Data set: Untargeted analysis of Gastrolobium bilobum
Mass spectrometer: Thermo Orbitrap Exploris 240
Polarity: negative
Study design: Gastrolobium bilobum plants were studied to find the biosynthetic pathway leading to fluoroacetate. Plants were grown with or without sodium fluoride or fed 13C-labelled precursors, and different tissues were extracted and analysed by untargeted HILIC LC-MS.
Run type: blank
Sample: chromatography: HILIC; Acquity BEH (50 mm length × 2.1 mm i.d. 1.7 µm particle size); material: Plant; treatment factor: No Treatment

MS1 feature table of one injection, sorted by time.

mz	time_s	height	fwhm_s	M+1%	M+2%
145.9310	108	3.3e4	3	-	-
375.8780	108	6.0e4	10	-	-
200.9529	108	6.1e4	5	-	-
182.9780	108	5.6e4	2	-	-
464.8794	108	4.4e4	5	-	-
238.8701	108	3.0e4	4	-	-
254.9058	108	2.7e4	2	-	-
265.9509	109	4.0e4	1	-	-
317.8800	109	3.5e4	2	-	-
294.9822	109	3.3e4	3	-	-
444.9730	109	3.2e4	2	-	-
144.9434	109	2.9e4	2	-	-
173.9575	109	7.7e4	7	-	-
194.9886	109	5.8e4	15	-	-
192.9114	109	2.7e4	1	-	-
540.8213	109	8.0e4	3	-	-
196.9943	109	7.2e4	2	-	-
330.8992	109	4.4e4	4	-	-
252.9033	109	3.9e4	2	-	-
349.8671	109	3.1e4	1	-	-
232.9246	109	1.3e5	6	-	-
68.9958	109	1.3e5	6	-	-
219.9630	109	8.2e4	8	-	-
154.9474	109	7.8e4	4	-	-
240.9455	109	3.5e4	4	-	-
203.0755	109	2.9e4	2	-	-
212.8816	109	2.7e4	1	-	-
300.9207	109	2.7e4	2	-	-
452.8493	109	5.3e4	12	-	-
135.0424	109	4.2e4	2	-	-
336.9477	109	3.6e4	1	-	-
157.0118	109	3.0e4	2	-	-
296.9409	109	4.5e4	6	-	-
300.9117	109	3.7e4	2	-	-
160.0376	109	3.2e4	1	-	-
234.9214	109	2.7e4	1	-	-
232.7638	110	2.2e5	10	-	-
174.9551	110	1.0e5	6	-	-
247.9600	110	6.9e4	6	-	-
146.0347	110	6.3e4	3	-	-
310.9018	110	3.5e4	2	-	-
453.9267	110	2.9e4	1	-	-
299.9192	110	1.8e5	12	-	-
421.8835	110	5.6e4	10	-	-
220.9598	110	8.7e4	6	-	-
378.9183	110	5.5e4	8	-	-
174.9556	110	9.3e4	3	-	-
278.9302	110	6.7e4	6	-	-
324.9080	110	5.0e4	8	-	-
84.9908	110	3.5e4	2	-	-
444.8905	110	2.9e4	1	-	-
240.9288	110	5.9e4	9	-	-
191.0561	110	5.4e4	8	-	-
320.8903	110	3.3e4	4	-	-
210.8839	110	3.3e4	1	-	-
210.8979	110	3.0e4	2	-	-
230.7664	110	1.4e5	9	-	-
80.0016	110	5.4e4	2	-	-
275.8799	110	2.6e4	1	-	-
234.7615	111	1.8e5	10	-	-
230.9984	111	4.9e4	8	-	-
96.0203	111	4.0e4	2	-	-
101.9338	111	2.7e4	3	-	-
328.9041	111	7.9e4	11	-	-
236.7590	111	6.8e4	4	-	-
327.9062	111	4.9e4	6	-	-
398.8865	111	3.9e4	1	-	-
463.8811	111	3.5e4	5	-	-
232.9441	111	3.0e4	1	-	-
100.9049	111	5.7e4	5	-	-
371.9010	111	5.7e4	6	-	-
102.9489	111	4.9e4	5	-	-
252.9034	111	3.8e4	5	-	-
443.8655	112	6.2e4	8	-	-
79.0176	112	4.6e4	11	-	-
134.0472	112	3.2e4	2	-	-
224.8035	112	1.3e5	12	-	-
442.8942	112	7.0e4	2	-	-
187.0976	112	5.5e4	4	-	-
191.0561	112	5.4e4	4	-	-
160.0377	112	3.2e4	1	-	-
242.9435	112	6.3e4	9	-	-
240.9455	112	3.8e4	3	-	-
161.0456	112	4.9e4	8	-	-
190.8883	112	3.3e4	3	-	-
93.0205	112	1.6e5	3	-	-
68.0016	112	1.1e5	1	-	-
117.9287	112	4.3e4	1	-	-
236.8305	112	4.0e4	9	-	-
174.0020	112	3.6e4	3	-	-
225.7959	112	3.3e4	4	-	-
244.9854	112	1.1e5	15	-	-
125.9000	112	4.7e4	9	-	-
318.8718	112	3.5e4	2	-	-
322.8933	112	2.9e4	1	-	-
123.9021	113	1.2e5	9	-	-
392.8955	113	6.0e4	4	-	-
180.8129	113	3.7e4	7	-	-
237.8710	113	2.6e4	1	-	-
396.8919	113	8.0e4	10	-	-
333.9382	113	5.2e4	7	-	-
84.9907	113	4.6e4	4	-	-
215.0329	113	3.2e4	4	-	-
478.8517	113	6.3e4	6	-	-
546.8396	113	5.2e4	4	-	-
202.0727	113	5.0e4	2	-	-
401.9257	113	4.1e4	2	-	-
157.0118	113	3.5e4	2	-	-
174.9561	113	9.8e4	3	-	-
178.8152	113	7.2e4	5	-	-
159.8693	113	6.2e4	7	-	-
163.9857	113	4.5e4	5	-	-
264.9345	113	1.7e5	6	-	-
310.9311	113	5.7e4	10	-	-
210.8841	113	5.2e4	4	-	-
320.8902	113	4.4e4	2	-	-
464.8794	113	3.4e4	2	-	-
294.9820	113	3.4e4	1	-	-
174.0020	113	2.8e4	1	-	-
530.8657	114	1.5e5	6	-	-
226.8013	114	1.0e5	9	-	-
356.9405	114	4.1e4	7	-	-
179.0560	114	3.9e4	4	-	-
98.9719	114	2.1e5	3	-	-
176.8174	114	6.4e4	3	-	-
100.9051	114	5.7e4	2	-	-
300.9202	114	2.7e4	2	-	-
308.9163	114	5.2e4	3	-	-
240.8708	114	5.0e4	3	-	-
137.0244	114	3.8e4	2	-	-
303.9135	114	3.1e4	2	-	-
458.8680	114	2.8e4	1	-	-
117.0194	114	6.2e4	1	-	-
219.0148	114	2.8e4	2	-	-
332.9220	114	2.1e5	7	-	-
265.9505	114	4.3e4	5	-	-
102.0196	114	3.6e4	1	-	-
125.9000	114	3.2e4	2	-	-
306.9192	114	1.3e5	11	-	-
395.8936	114	8.6e4	6	-	-
614.8282	114	4.1e4	2	-	-
210.9836	114	3.3e4	3	-	-
400.9093	114	1.6e5	3	-	-
374.9066	114	9.3e4	7	-	-
510.8816	114	5.4e4	6	-	-
100.9045	114	5.1e4	1	-	-
240.9287	114	4.7e4	2	-	-
439.8884	114	4.3e4	2	-	-
531.8688	114	3.7e4	1	-	-
146.9235	114	3.1e4	1	-	-
227.0545	115	7.0e4	5	-	-
230.9698	115	6.1e4	4	-	-
96.0203	115	5.1e4	3	-	-
446.9060	115	3.3e4	1	-	-
468.8966	115	1.6e5	4	-	-
598.8530	115	9.7e4	2	-	-
234.8323	115	8.8e4	16	-	-
142.8966	115	7.7e4	1	-	-
91.0245	115	5.6e4	3	-	-
144.8944	115	5.4e4	4	-	-
424.9278	115	4.2e4	2	-	-
558.8867	115	3.6e4	1	-	-
536.8841	115	9.2e4	3	-	-
225.7959	115	3.7e4	3	-	-
228.7987	115	3.3e4	2	-	-
100.9050	115	6.0e4	2	-	-
797.8376	115	4.8e4	1	-	-
221.8005	115	4.5e4	4	-	-
766.8532	115	7.6e4	2	-	-
223.7983	115	5.9e4	9	-	-
604.8718	115	5.2e4	3	-	-
672.8593	115	3.6e4	1	-	-
729.8494	115	6.5e4	2	-	-
50.3251	115	5.4e4	3	-	-
725.8758	115	4.3e4	2	-	-
666.8399	115	3.8e4	2	-	-
590.9024	115	2.8e4	1	-	-
120.0316	115	1.7e5	4	-	-
66.0098	115	9.8e4	6	-	-
664.8720	115	5.9e4	2	-	-
695.8560	115	5.6e4	1	-	-
192.8405	115	3.3e4	1	-	-
622.8912	116	1.7e5	2	-	-
698.8661	116	8.0e4	2	-	-
300.9741	116	6.3e4	2	-	-
675.8746	116	6.1e4	1	-	-
733.3637	116	4.7e4	1	-	-
691.8808	116	4.3e4	2	-	-
121.0394	116	3.4e4	1	-	-
233.8272	116	2.8e4	2	-	-
436.9491	116	7.2e4	2	-	-
630.8785	116	4.4e4	2	-	-
763.8439	116	4.3e4	1	-	-
792.8598	116	1.6e5	2	-	-
826.8538	116	1.2e5	2	-	-
385.9387	116	1.2e5	3	-	-
114.9899	116	1.1e5	2	-	-
716.8863	116	6.9e4	1	-	-
800.8473	116	6.6e4	1	-	-
648.8983	116	6.1e4	2	-	-
386.9398	116	5.4e4	3	-	-
189.8372	116	5.0e4	2	-	-
793.3616	116	4.4e4	1	-	-
65.4337	116	2.7e4	1	-	-
860.8478	116	1.1e5	2	-	-
657.3867	116	8.5e4	2	-	-
691.3814	116	7.3e4	1	-	-
232.9867	116	4.9e4	2	-	-
682.8922	116	4.9e4	1	-	-
57.8794	116	3.0e4	3	-	-
118.0158	116	2.8e4	1	-	-
759.3678	116	9.2e4	1	-	-
725.3748	116	7.1e4	2	-	-
732.8597	116	5.8e4	2	-	-
894.8409	116	5.2e4	2	-	-
865.8260	116	4.2e4	1	-	-
750.8805	116	3.3e4	1	-	-
861.3477	116	3.3e4	1	-	-
227.0591	116	6.4e4	10	-	-
827.3554	116	4.4e4	1	-	-
121.9131	117	4.3e4	1	-	-
135.0425	117	4.3e4	5	-	-
128.0353	117	3.6e4	3	-	-
97.0119	117	7.6e4	1	-	-
368.9615	117	5.8e4	2	-	-
623.3932	117	4.6e4	2	-	-
504.9368	117	5.2e4	2	-	-
80.0016	117	4.7e4	4	-	-
75.0087	117	2.0e5	18	-	-
160.0377	117	5.0e4	2	-	-
578.8685	118	3.5e4	2	-	-
145.9236	118	4.7e4	2	-	-
147.0187	118	3.6e4	1	-	-
116.9285	118	1.4e5	1	-	-
129.9364	118	1.3e5	2	-	-
68.9959	118	8.9e4	2	-	-
194.9058	118	5.1e4	1	-	-
144.9775	118	5.1e4	3	-	-
475.8863	118	4.4e4	1	-	-
101.9338	118	4.4e4	2	-	-
464.8793	118	3.6e4	2	-	-
510.8814	118	3.5e4	3	-	-
371.9008	118	3.4e4	1	-	-
101.9414	118	2.8e4	1	-	-
118.0159	118	3.2e4	2	-	-
598.8532	118	6.6e4	5	-	-
328.9040	118	3.6e4	1	-	-
68.0142	118	3.2e4	1	-	-
82.0285	118	3.2e4	2	-	-
100.9048	119	4.8e4	2	-	-
168.9894	119	3.4e4	3	-	-
75.0087	119	1.8e5	16	-	-
306.9192	119	7.9e4	7	-	-
68.9959	119	7.2e4	2	-	-
442.8941	119	5.2e4	6	-	-
145.0506	119	4.2e4	1	-	-
223.9086	119	3.6e4	2	-	-
308.9162	119	2.9e4	3	-	-
248.8870	119	2.9e4	1	-	-
203.0880	119	2.8e4	1	-	-
163.9857	119	2.7e4	1	-	-
240.9286	119	3.1e4	1	-	-
324.9079	119	3.0e4	2	-	-
294.9822	119	2.7e4	1	-	-
374.9067	119	6.9e4	5	-	-
571.8685	119	4.9e4	3	-	-
530.8657	119	1.1e5	7	-	-
87.0087	119	8.5e4	17	-	-
178.8152	119	5.6e4	7	-	-
521.9138	119	3.8e4	1	-	-
100.9049	120	6.5e4	1	-	-
96.0203	120	4.1e4	3	-	-
219.0147	120	2.8e4	2	-	-
230.9698	120	4.6e4	5	-	-
328.9041	120	2.8e4	1	-	-
401.9255	120	4.1e4	9	-	-
159.8693	120	3.6e4	4	-	-
160.0377	120	3.0e4	2	-	-
234.7615	120	8.8e4	6	-	-
392.8956	120	5.8e4	7	-	-
194.9886	120	3.9e4	9	-	-
161.0456	120	3.7e4	6	-	-
452.8499	120	4.1e4	3	-	-
236.7589	120	3.6e4	6	-	-
327.9060	120	3.4e4	3	-	-
192.9288	120	3.4e4	4	-	-
384.8620	120	9.1e4	5	-	-
182.9778	121	6.5e4	5	-	-
176.8173	121	4.2e4	4	-	-
378.9183	121	3.8e4	3	-	-
248.9521	121	3.3e4	3	-	-
478.8516	121	3.1e4	1	-	-
332.9220	121	8.2e4	5	-	-
365.9118	121	2.9e4	1	-	-
136.9099	121	2.8e4	2	-	-
100.9050	121	4.9e4	1	-	-
120.0316	121	1.9e5	7	-	-
66.0098	121	1.0e5	1	-	-
121.0394	121	3.2e4	2	-	-
134.0347	121	2.9e4	1	-	-
207.0510	121	2.7e4	1	-	-
138.8602	121	1.0e5	25	-	-
232.7639	121	1.0e5	7	-	-
333.9382	121	6.7e4	7	-	-
182.9994	121	6.3e4	2	-	-
462.8783	121	2.0e5	15	-	-
386.8591	121	3.4e4	6	-	-
324.9082	122	3.2e4	1	-	-
159.8693	122	2.9e4	3	-	-
102.9022	122	2.7e4	1	-	-
248.8870	122	3.8e4	6	-	-
231.9392	122	3.6e4	5	-	-
100.9049	122	4.9e4	1	-	-
57.9757	122	5.1e4	6	-	-
236.8305	122	3.6e4	2	-	-
571.8687	122	3.5e4	2	-	-
227.0545	122	5.5e4	3	-	-
84.9907	123	4.5e4	2	-	-
100.9045	123	5.3e4	2	-	-
80.0016	123	4.4e4	2	-	-
161.0456	123	3.5e4	4	-	-
108.9356	123	3.8e4	6	-	-
543.8740	123	4.7e4	9	-	-
227.0603	123	5.3e4	1	-	-
145.0394	124	2.8e4	1	-	-
136.9099	124	2.7e4	1	-	-
100.9050	124	3.7e4	2	-	-
324.9078	124	3.0e4	1	-	-
503.8814	124	9.7e4	10	-	-
339.8383	124	4.2e4	2	-	-
475.8865	124	9.7e4	4	-	-
349.8671	124	6.8e4	5	-	-
485.8418	124	6.0e4	12	-	-
407.8990	124	4.0e4	5	-	-
82.0285	124	3.4e4	2	-	-
135.0425	124	2.8e4	3	-	-
68.0016	124	1.3e5	3	-	-
229.9372	124	9.2e4	5	-	-
553.8293	124	5.7e4	5	-	-
121.0393	124	3.1e4	1	-	-
621.8160	124	2.8e4	3	-	-
232.9317	124	2.2e5	4	14	-
233.9299	124	6.3e4	4	-	-
341.1092	124	4.8e4	1	-	-
187.9418	125	2.2e5	3	-	-
455.1019	125	1.3e5	1	-	-
404.1048	125	1.1e5	1	-	-
417.8546	125	7.2e4	4	-	-
377.0856	125	6.3e4	1	-	-
365.9121	125	3.8e4	4	-	-
523.0896	125	3.1e4	1	-	-
339.9117	125	2.7e4	2	-	-
236.8306	125	2.7e4	1	-	-
297.9246	125	4.6e4	5	-	-
383.8807	125	4.2e4	5	-	-
357.8778	125	4.0e4	2	-	-
199.0066	125	3.2e4	2	-	-
88.0040	125	3.2e4	7	-	-
68.9959	125	8.4e4	5	-	-
384.8969	125	3.8e4	4	-	-
100.9051	125	4.8e4	1	-	-
96.0203	125	4.1e4	11	-	-
571.8686	125	3.2e4	2	-	-
68.9959	125	8.2e4	1	-	-
162.8391	125	2.7e4	3	-	-
227.0576	126	6.2e4	2	-	-
411.8811	126	4.6e4	10	-	-
84.9907	126	3.2e4	4	-	-
240.8708	126	3.2e4	3	-	-
271.1661	126	3.1e4	1	-	-
343.8936	126	3.5e4	1	-	-
144.9775	126	3.8e4	6	-	-
346.9783	126	3.7e4	5	-	-
236.7589	126	3.2e4	3	-	-
68.9959	126	7.4e4	2	-	-
203.0740	126	3.2e4	5	-	-
404.8459	126	3.1e4	3	-	-
147.0187	126	2.9e4	1	-	-
79.0176	126	4.2e4	6	-	-
386.8591	126	4.2e4	3	-	-
315.8933	126	3.3e4	2	-	-
157.0118	126	3.0e4	1	-	-
136.9098	126	2.8e4	3	-	-
452.8502	126	4.0e4	1	-	-
231.9240	126	3.5e4	5	-	-
192.9288	127	3.2e4	3	-	-
316.8746	127	7.2e4	19	-	-
264.9344	127	6.7e4	3	-	-
172.9579	127	6.5e4	13	-	-
176.8174	127	2.9e4	3	-	-
324.9082	127	3.0e4	4	-	-
317.9515	127	4.5e4	6	-	-
408.8229	127	3.0e4	1	-	-
442.8940	127	3.0e4	3	-	-
68.0142	127	3.0e4	1	-	-
238.9317	127	7.1e4	3	-	-
172.0228	127	5.4e4	1	-	-
168.9894	127	4.9e4	8	-	-
346.9787	127	4.4e4	1	-	-
318.8716	127	2.8e4	2	-	-
